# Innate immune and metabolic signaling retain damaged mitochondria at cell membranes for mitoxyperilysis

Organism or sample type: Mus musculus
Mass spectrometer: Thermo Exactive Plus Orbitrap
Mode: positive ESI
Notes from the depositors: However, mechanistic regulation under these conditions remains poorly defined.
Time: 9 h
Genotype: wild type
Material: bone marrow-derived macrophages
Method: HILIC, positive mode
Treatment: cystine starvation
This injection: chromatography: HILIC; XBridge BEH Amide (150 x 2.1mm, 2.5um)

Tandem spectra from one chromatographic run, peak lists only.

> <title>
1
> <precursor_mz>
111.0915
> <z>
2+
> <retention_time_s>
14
[111.0916, 999],
[70.0652, 125],
[70.0400, 19],
[68.9972, 16],
[94.0651, 15],
[69.0700, 13],
[83.0603, 10],
[68.0496, 9],
[55.0545, 6],
[96.0681, 5]
END

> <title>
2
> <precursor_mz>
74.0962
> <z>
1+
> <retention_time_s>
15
[74.0964, 999]
END

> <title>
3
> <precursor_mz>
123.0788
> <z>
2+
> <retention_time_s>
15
[82.0525, 999],
[123.0792, 55]
END

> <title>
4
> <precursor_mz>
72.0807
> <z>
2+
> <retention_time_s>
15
[72.0808, 999],
[55.0545, 22],
[55.0420, 13],
[57.0576, 6]
END

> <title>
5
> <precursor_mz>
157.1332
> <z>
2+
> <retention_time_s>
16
[113.1073, 999],
[72.0808, 390],
[86.0964, 266],
[157.1335, 179],
[70.0652, 164],
[96.0807, 121],
[100.1120, 100],
[58.0654, 70],
[88.0757, 55]
END

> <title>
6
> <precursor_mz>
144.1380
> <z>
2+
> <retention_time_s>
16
[100.1120, 999],
[72.0808, 626],
[144.1383, 445],
[58.0654, 215]
END

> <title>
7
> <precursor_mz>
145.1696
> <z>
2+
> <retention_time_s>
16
[121.9661, 999],
[100.1120, 500],
[58.0654, 258],
[62.9292, 132],
[145.1699, 106]
END

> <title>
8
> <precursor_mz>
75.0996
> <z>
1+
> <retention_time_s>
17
[75.0998, 999],
[58.0290, 6]
END

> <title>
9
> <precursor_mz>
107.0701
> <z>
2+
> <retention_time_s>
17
[66.0340, 999],
[89.0597, 647]
END

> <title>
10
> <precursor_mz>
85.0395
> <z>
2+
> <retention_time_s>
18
[85.0396, 999],
[85.0760, 55]
END

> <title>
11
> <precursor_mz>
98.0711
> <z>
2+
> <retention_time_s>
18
[98.0713, 999],
[81.0447, 672],
[70.0652, 336],
[56.0498, 235],
[57.0450, 230],
[54.0342, 165],
[81.0699, 120],
[55.0545, 56],
[79.0542, 54],
[69.0574, 48],
[71.0604, 34]
END

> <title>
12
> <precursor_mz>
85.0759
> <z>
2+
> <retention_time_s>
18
[85.0396, 999],
[85.0760, 49]
END

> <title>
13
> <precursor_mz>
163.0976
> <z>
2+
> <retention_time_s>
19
[54.0342, 999],
[122.0713, 836],
[81.0448, 820],
[57.0702, 779],
[89.0597, 660],
[163.0977, 597],
[107.0703, 193],
[55.0546, 174],
[101.0961, 163],
[136.0869, 74],
[83.0855, 70],
[123.0793, 44],
[140.0821, 42],
[110.0718, 42]
END

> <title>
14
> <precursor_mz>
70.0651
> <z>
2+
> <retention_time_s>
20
[70.0652, 999],
[68.0496, 56],
[55.0420, 42],
[53.0389, 13]
END

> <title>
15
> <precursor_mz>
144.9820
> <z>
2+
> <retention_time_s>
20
[121.9661, 999],
[100.1120, 361],
[58.0654, 187],
[62.9292, 127],
[103.9555, 42]
END

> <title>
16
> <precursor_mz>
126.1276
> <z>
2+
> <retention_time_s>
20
[126.1277, 999],
[56.0498, 54],
[84.0808, 43],
[97.0886, 40],
[72.0808, 37],
[98.0964, 36],
[109.0761, 35],
[70.0652, 24],
[81.0699, 24],
[55.0545, 23],
[82.0651, 22],
[96.0807, 14],
[59.0606, 14],
[58.0654, 12]
END

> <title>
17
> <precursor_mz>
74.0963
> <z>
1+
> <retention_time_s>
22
[74.0964, 999]
END

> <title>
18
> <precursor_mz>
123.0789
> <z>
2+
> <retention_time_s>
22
[82.0525, 999],
[123.0789, 60]
END

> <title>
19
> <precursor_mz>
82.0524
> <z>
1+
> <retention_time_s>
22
[82.0525, 999],
[55.0375, 592],
[54.0342, 286],
[67.0292, 145],
[55.0312, 80]
END

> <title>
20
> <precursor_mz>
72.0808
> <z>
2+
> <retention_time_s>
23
[72.0808, 999],
[55.0545, 19],
[55.0420, 12]
END

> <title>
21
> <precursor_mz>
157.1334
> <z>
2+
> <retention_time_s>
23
[113.1073, 999],
[72.0808, 395],
[86.0964, 272],
[157.1336, 193],
[70.0652, 186],
[96.0807, 127],
[100.1120, 102],
[58.0654, 68],
[88.0757, 60]
END

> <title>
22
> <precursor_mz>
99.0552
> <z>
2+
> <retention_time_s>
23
[99.0553, 999],
[58.0290, 330],
[72.0444, 308],
[57.0450, 227],
[82.0480, 176],
[56.0498, 137],
[71.0686, 77],
[71.0604, 73],
[58.0528, 55],
[58.0654, 47],
[82.0651, 46],
[57.0576, 44],
[57.0531, 43],
[81.0698, 43]
END

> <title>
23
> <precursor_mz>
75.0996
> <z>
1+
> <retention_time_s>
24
[75.0998, 999],
[75.0553, 12]
END

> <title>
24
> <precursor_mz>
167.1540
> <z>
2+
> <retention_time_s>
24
[167.1542, 999],
[125.0822, 465],
[122.0964, 155],
[150.1277, 139],
[125.1073, 105],
[96.0807, 101],
[124.1121, 95],
[72.0808, 39],
[70.0652, 37],
[98.0964, 31],
[139.1229, 26]
END

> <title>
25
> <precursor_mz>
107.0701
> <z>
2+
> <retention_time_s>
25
[66.0339, 999],
[89.0596, 376]
END

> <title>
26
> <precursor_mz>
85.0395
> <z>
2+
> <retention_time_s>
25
[85.0396, 999],
[58.0654, 5]
END

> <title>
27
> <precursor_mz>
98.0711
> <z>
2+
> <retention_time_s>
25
[98.0712, 999],
[81.0447, 666],
[70.0652, 254],
[57.0450, 241],
[56.0498, 166],
[54.0341, 165],
[81.0698, 79],
[79.0542, 39],
[55.0545, 37],
[69.0573, 34],
[71.0604, 28]
END

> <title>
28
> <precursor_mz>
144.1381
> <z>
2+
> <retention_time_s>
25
[100.1120, 999],
[72.0808, 682],
[144.1383, 445],
[58.0654, 223],
[126.1277, 43]
END

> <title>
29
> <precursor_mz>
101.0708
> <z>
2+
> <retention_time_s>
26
[59.0606, 999],
[57.0702, 228],
[101.0709, 124],
[60.0446, 108],
[55.0545, 72]
END

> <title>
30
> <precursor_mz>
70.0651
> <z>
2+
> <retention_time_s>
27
[70.0652, 999],
[68.0496, 57],
[55.0420, 43],
[53.0389, 12],
[53.0025, 5]
END

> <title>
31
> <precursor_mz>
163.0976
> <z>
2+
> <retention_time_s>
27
[54.0341, 999],
[81.0447, 732],
[122.0712, 608],
[89.0596, 360],
[163.0978, 353],
[57.0701, 324],
[55.0545, 142],
[101.0960, 81],
[140.0818, 56]
END

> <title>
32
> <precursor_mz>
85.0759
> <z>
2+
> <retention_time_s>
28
[85.0396, 999],
[85.0759, 28]
END

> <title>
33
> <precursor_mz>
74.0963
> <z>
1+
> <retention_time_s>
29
[74.0964, 999]
END

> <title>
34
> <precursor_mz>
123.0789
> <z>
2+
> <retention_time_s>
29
[82.0525, 999],
[123.0791, 41]
END

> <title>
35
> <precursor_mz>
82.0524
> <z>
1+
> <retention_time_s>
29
[55.0375, 999],
[82.0525, 917],
[54.0341, 245],
[79.8793, 218],
[79.9540, 175]
END

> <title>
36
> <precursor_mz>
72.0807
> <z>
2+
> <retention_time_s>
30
[72.0808, 999],
[55.0545, 15],
[55.0420, 10],
[57.0576, 7]
END

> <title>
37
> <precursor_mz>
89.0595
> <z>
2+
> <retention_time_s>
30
[89.0597, 999],
[71.0685, 245],
[72.0444, 173],
[72.0808, 42],
[58.0291, 41],
[63.2514, 40],
[106.0660, 38],
[71.9575, 34],
[101.2146, 33],
[99.4205, 32],
[71.0210, 31],
[100.9862, 31],
[56.1023, 30],
[57.2331, 29]
END

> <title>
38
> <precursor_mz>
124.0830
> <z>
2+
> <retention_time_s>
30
[124.0869, 999],
[83.0603, 36],
[81.0698, 11],
[83.0558, 6],
[97.0759, 6],
[96.0808, 5]
END

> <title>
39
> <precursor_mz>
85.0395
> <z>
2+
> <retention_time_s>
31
[85.0396, 999],
[85.0759, 46]
END

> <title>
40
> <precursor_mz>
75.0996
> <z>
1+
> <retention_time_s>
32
[75.0998, 999],
[58.0290, 10],
[57.0450, 6]
END

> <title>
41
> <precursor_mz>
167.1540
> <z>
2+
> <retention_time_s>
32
[167.1542, 999],
[125.0822, 941],
[150.1277, 159],
[122.0964, 141],
[96.0807, 107],
[125.1073, 102],
[124.1121, 89],
[72.0808, 45],
[70.0652, 40]
END

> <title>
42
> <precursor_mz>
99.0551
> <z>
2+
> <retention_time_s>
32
[99.0553, 999],
[58.0290, 353],
[57.0450, 235],
[72.0444, 234],
[82.0481, 164],
[71.0685, 131],
[56.0498, 104],
[71.0604, 81],
[70.0652, 66],
[57.0531, 64],
[82.0651, 49],
[58.0528, 48],
[82.0732, 45],
[57.0575, 36]
END

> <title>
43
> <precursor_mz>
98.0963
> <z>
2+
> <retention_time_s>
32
[98.0964, 999],
[70.0652, 245],
[81.0447, 221],
[56.0498, 169],
[81.0699, 86],
[57.0450, 79],
[54.0342, 58],
[79.0542, 42],
[55.0546, 39],
[69.0574, 36],
[68.0495, 17],
[71.0855, 12]
END

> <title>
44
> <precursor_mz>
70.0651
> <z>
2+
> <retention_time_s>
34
[70.0652, 999],
[68.0496, 49],
[55.0420, 37],
[53.0390, 10],
[53.0025, 5]
END

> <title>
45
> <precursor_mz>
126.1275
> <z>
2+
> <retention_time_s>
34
[126.1277, 999],
[56.0498, 52],
[97.0886, 41],
[84.0808, 39],
[98.0964, 28],
[72.0808, 25],
[109.0761, 25],
[55.0546, 21],
[70.0652, 20],
[82.0651, 19],
[81.0699, 17],
[96.0807, 15],
[59.0606, 12],
[67.0543, 12]
END

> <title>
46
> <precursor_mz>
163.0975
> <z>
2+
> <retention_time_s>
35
[54.0342, 999],
[81.0447, 730],
[122.0713, 669],
[163.0978, 431],
[89.0597, 249],
[57.0702, 240],
[55.0546, 79],
[136.0871, 71],
[140.0820, 59],
[107.0703, 54],
[101.0961, 46],
[82.0525, 41]
END

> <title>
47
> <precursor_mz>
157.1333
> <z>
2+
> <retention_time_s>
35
[113.1073, 999],
[72.0808, 423],
[86.0964, 297],
[157.1336, 191],
[70.0652, 190],
[96.0808, 130],
[100.1121, 111],
[58.0654, 69],
[88.0757, 56]
END

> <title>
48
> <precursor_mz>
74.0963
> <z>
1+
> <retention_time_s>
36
[74.0964, 999]
END

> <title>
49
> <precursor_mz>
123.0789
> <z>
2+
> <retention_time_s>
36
[82.0525, 999],
[123.0790, 51]
END

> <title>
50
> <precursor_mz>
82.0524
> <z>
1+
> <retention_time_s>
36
[82.0525, 999],
[55.0375, 894],
[54.0341, 354],
[67.0292, 139],
[67.0418, 90]
END

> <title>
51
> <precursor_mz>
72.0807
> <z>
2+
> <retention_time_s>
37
[72.0808, 999],
[55.0545, 17],
[55.0419, 11],
[57.0576, 7]
END

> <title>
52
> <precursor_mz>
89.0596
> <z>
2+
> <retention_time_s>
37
[89.0597, 999],
[71.0685, 230],
[72.0444, 197],
[100.1753, 43],
[96.5051, 41],
[72.0525, 39],
[97.7135, 36],
[104.6353, 36],
[69.2293, 32],
[57.9349, 31],
[60.3029, 27]
END

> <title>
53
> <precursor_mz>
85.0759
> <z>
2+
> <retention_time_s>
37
[85.0396, 999],
[85.0760, 38]
END

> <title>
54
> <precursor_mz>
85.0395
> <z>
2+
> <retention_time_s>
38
[85.0396, 999],
[85.0760, 47]
END

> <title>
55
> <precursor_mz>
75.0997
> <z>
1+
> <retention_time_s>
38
[75.0998, 999],
[75.0553, 14]
END

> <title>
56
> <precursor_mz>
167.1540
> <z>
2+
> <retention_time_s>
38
[167.1542, 999],
[125.0822, 356],
[122.0964, 156],
[150.1277, 148],
[96.0807, 123],
[124.1121, 98],
[125.1073, 88],
[70.0652, 46],
[72.0808, 39],
[98.0964, 35],
[139.1229, 26],
[138.1151, 17],
[112.1120, 15]
END

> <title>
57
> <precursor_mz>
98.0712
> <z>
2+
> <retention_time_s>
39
[98.0712, 999],
[81.0447, 685],
[70.0652, 292],
[57.0450, 229],
[56.0498, 224],
[54.0341, 163],
[81.0698, 111],
[79.0542, 52],
[55.0545, 50],
[69.0573, 40],
[71.0604, 28]
END

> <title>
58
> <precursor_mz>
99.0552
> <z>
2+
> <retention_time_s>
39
[99.0552, 999],
[58.0290, 320],
[57.0450, 248],
[72.0444, 248],
[82.0480, 156],
[56.0498, 123],
[71.0685, 79],
[71.0604, 57],
[81.0698, 50],
[82.0650, 49],
[70.0651, 49],
[57.0531, 45],
[58.0528, 43],
[82.0732, 43]
END

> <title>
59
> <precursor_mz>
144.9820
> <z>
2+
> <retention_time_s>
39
[121.9661, 999],
[100.1120, 391],
[58.0654, 203],
[62.9292, 129],
[103.9554, 46]
END

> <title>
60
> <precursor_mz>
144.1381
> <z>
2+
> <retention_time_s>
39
[100.1120, 999],
[72.0808, 769],
[144.1383, 430],
[58.0654, 217]
END

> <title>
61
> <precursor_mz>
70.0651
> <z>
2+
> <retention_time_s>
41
[70.0652, 999],
[68.0495, 55],
[55.0420, 39],
[53.0390, 11],
[53.0026, 8],
[54.0341, 5]
END

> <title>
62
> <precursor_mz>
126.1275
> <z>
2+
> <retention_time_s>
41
[126.1277, 999],
[56.0498, 54],
[84.0808, 37],
[97.0886, 37],
[72.0808, 28],
[98.0964, 28],
[55.0545, 26],
[109.0760, 25],
[70.0652, 22],
[81.0698, 22],
[82.0651, 20],
[96.0808, 18],
[67.0543, 11],
[59.0607, 11]
END

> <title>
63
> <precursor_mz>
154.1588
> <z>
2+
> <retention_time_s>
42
[154.1590, 999],
[72.0808, 637],
[58.0654, 173],
[112.1120, 152],
[72.0444, 109]
END

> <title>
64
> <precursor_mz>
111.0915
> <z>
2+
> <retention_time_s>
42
[111.0916, 999],
[70.0652, 133],
[70.0400, 38],
[69.0699, 28],
[68.9971, 19],
[83.0603, 18],
[94.0651, 14],
[55.0545, 12],
[68.0496, 10],
[69.0448, 10],
[58.0528, 9]
END

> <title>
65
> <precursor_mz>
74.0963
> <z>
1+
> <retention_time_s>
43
[74.0964, 999]
END

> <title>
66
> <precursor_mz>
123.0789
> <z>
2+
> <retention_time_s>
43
[82.0525, 999],
[123.0791, 59]
END

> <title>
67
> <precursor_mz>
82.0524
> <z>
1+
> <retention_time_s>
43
[82.0525, 999],
[55.0375, 420],
[54.0342, 301],
[67.0292, 74],
[73.8974, 26]
END

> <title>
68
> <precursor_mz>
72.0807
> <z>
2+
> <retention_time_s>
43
[72.0808, 999],
[55.0546, 16],
[55.0420, 11]
END

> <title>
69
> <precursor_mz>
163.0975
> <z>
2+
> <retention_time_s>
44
[54.0342, 999],
[81.0447, 784],
[122.0713, 645],
[163.0977, 350],
[89.0596, 254],
[57.0702, 243],
[55.0545, 91],
[140.0818, 74],
[123.0791, 64]
END

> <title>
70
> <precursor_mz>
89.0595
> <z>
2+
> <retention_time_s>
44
[89.0597, 999],
[72.0444, 208],
[71.0684, 161],
[58.0290, 44],
[72.0807, 41],
[101.2112, 39],
[94.2272, 38],
[78.8104, 38],
[108.8052, 36],
[96.2316, 34],
[64.0190, 34],
[54.2105, 33],
[58.8039, 31],
[52.3282, 31]
END

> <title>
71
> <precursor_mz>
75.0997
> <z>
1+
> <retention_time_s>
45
[75.0998, 999],
[58.0290, 8]
END

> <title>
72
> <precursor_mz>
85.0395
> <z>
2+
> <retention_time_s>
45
[85.0396, 999],
[85.0759, 32]
END

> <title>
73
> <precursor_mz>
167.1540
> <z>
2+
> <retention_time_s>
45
[167.1542, 999],
[125.0822, 807],
[122.0964, 146],
[150.1277, 145],
[96.0807, 105],
[124.1121, 98],
[125.1073, 96],
[72.0808, 43],
[98.0964, 39],
[70.0652, 38]
END

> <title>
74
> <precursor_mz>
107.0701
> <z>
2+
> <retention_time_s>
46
[66.0340, 999],
[89.0597, 322],
[79.0542, 51],
[91.0542, 50]
END

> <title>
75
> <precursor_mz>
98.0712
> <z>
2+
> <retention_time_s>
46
[98.0713, 999],
[81.0447, 668],
[57.0450, 228],
[70.0652, 227],
[54.0342, 160],
[56.0498, 154],
[81.0698, 81],
[79.0542, 39],
[55.0545, 37],
[71.0604, 32],
[69.0573, 32],
[57.0212, 27]
END

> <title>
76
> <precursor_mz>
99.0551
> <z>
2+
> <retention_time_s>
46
[99.0552, 999],
[58.0290, 291],
[72.0444, 278],
[57.0450, 210],
[82.0480, 177],
[56.0498, 98],
[58.0528, 84],
[71.0685, 65],
[71.0604, 58],
[57.0576, 55],
[82.0651, 48],
[70.0652, 40],
[58.0654, 35],
[82.0732, 34]
END

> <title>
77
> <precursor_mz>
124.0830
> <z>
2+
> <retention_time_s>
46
[124.0869, 999],
[83.0603, 44],
[83.0560, 14],
[82.0525, 8],
[83.0239, 7]
END

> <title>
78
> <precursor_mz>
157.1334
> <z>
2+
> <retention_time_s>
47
[113.1073, 999],
[72.0808, 454],
[86.0964, 315],
[70.0652, 183],
[157.1335, 170],
[96.0807, 123],
[100.1120, 100],
[58.0654, 74],
[88.0757, 54]
END

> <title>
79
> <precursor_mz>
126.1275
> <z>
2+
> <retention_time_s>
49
[126.1277, 999],
[56.0498, 58],
[109.0760, 40],
[84.0807, 38],
[97.0886, 37],
[98.0964, 32],
[72.0808, 31],
[70.0652, 24],
[55.0546, 23],
[59.0606, 22],
[81.0447, 20],
[82.0650, 20],
[96.0807, 20],
[81.0699, 19]
END

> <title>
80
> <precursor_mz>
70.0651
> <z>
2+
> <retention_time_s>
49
[70.0652, 999],
[68.0496, 58],
[55.0420, 39],
[53.0389, 11],
[53.0025, 7]
END

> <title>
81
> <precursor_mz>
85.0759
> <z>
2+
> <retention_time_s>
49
[85.0396, 999],
[85.0760, 15]
END

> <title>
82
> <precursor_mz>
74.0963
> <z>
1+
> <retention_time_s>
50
[74.0964, 999]
END

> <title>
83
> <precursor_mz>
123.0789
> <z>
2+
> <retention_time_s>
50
[82.0525, 999],
[123.0791, 61]
END

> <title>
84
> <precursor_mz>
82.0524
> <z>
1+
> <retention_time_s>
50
[82.0525, 999],
[55.0375, 408],
[54.0341, 303],
[67.0292, 230]
END

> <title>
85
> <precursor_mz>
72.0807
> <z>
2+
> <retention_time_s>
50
[72.0808, 999],
[55.0420, 21],
[55.0546, 16],
[57.0576, 9]
END

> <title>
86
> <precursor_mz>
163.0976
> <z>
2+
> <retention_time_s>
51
[54.0341, 999],
[81.0447, 761],
[122.0712, 669],
[163.0977, 327],
[57.0701, 219],
[89.0597, 186],
[55.0546, 73],
[140.0820, 71],
[107.0701, 52],
[123.0790, 40]
END

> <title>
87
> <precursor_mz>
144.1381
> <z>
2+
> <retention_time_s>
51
[100.1120, 999],
[72.0808, 784],
[144.1383, 469],
[58.0654, 241],
[126.1276, 47]
END

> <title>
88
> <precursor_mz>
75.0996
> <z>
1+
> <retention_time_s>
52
[75.0998, 999],
[75.0552, 9]
END

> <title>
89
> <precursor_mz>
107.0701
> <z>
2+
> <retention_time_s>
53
[66.0339, 999],
[89.0597, 293],
[79.0541, 57]
END

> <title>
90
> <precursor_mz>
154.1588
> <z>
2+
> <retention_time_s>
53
[154.1590, 999],
[72.0808, 648],
[112.1120, 178],
[58.0654, 165],
[72.0444, 123]
END

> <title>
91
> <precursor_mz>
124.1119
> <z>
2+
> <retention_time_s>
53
[83.0603, 999],
[124.1120, 487],
[83.0559, 354],
[82.0525, 251],
[83.0239, 171],
[81.0698, 116]
END
